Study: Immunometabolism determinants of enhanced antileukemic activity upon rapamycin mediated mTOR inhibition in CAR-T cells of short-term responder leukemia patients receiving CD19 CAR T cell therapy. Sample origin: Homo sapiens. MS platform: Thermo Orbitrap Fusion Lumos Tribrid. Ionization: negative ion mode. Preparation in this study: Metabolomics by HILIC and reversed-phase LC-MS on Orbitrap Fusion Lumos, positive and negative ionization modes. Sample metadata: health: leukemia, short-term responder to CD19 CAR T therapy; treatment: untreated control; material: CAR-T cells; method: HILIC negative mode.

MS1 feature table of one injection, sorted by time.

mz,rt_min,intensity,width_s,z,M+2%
119.0350,10.81,5.4e5,7,-,-
146.9659,10.81,5.2e5,6,-,-
141.0234,10.81,3.7e5,6,-,-
256.9610,10.81,1.6e5,6,-,-
232.9789,10.81,1.1e5,6,-,-
173.9574,10.81,7.6e4,6,-,-
257.0154,10.81,4.5e4,5,-,-
232.9247,10.82,3.1e5,6,-,-
222.0554,10.82,2.9e5,3,1,-
96.9763,10.82,1.7e5,7,-,-
141.0278,10.82,9.1e4,8,-,-
157.9708,10.82,5.2e4,6,-,-
348.0847,10.82,5.1e4,3,-,-
419.0621,10.83,3.7e5,3,1,-
124.1218,10.83,2.4e5,5,-,-
501.0652,10.83,1.8e5,2,-,-
72.9931,10.83,1.6e5,11,-,-
583.0685,10.83,9.3e4,2,-,-
250.9816,10.83,5.2e4,6,-,-
421.0713,10.84,1.5e5,3,-,-
309.0420,10.84,1.1e5,3,-,-
503.0745,10.84,1.0e5,2,-,-
585.0777,10.84,5.6e4,2,-,-
617.1140,10.84,5.4e4,4,-,-
391.0451,10.84,4.8e4,3,-,-
206.0220,10.85,5.4e5,4,-,-
203.0475,10.85,3.6e5,4,1,-
535.1106,10.85,2.2e5,4,-,-
143.0263,10.85,1.0e5,4,-,-
287.0600,10.85,9.5e4,4,-,-
505.0843,10.85,7.5e4,3,-,-
290.0037,10.86,2.6e5,3,-,-
513.1286,10.86,2.5e5,4,1,-
87.0637,10.86,9.1e4,2,-,-
76.0483,10.86,9.0e4,3,-,-
294.1001,10.86,8.1e4,3,-,-
709.1719,10.86,7.2e4,3,-,-
257.0192,10.86,7.1e4,3,-,-
118.0257,10.86,6.8e4,4,-,-
731.1538,10.86,5.7e4,3,-,-
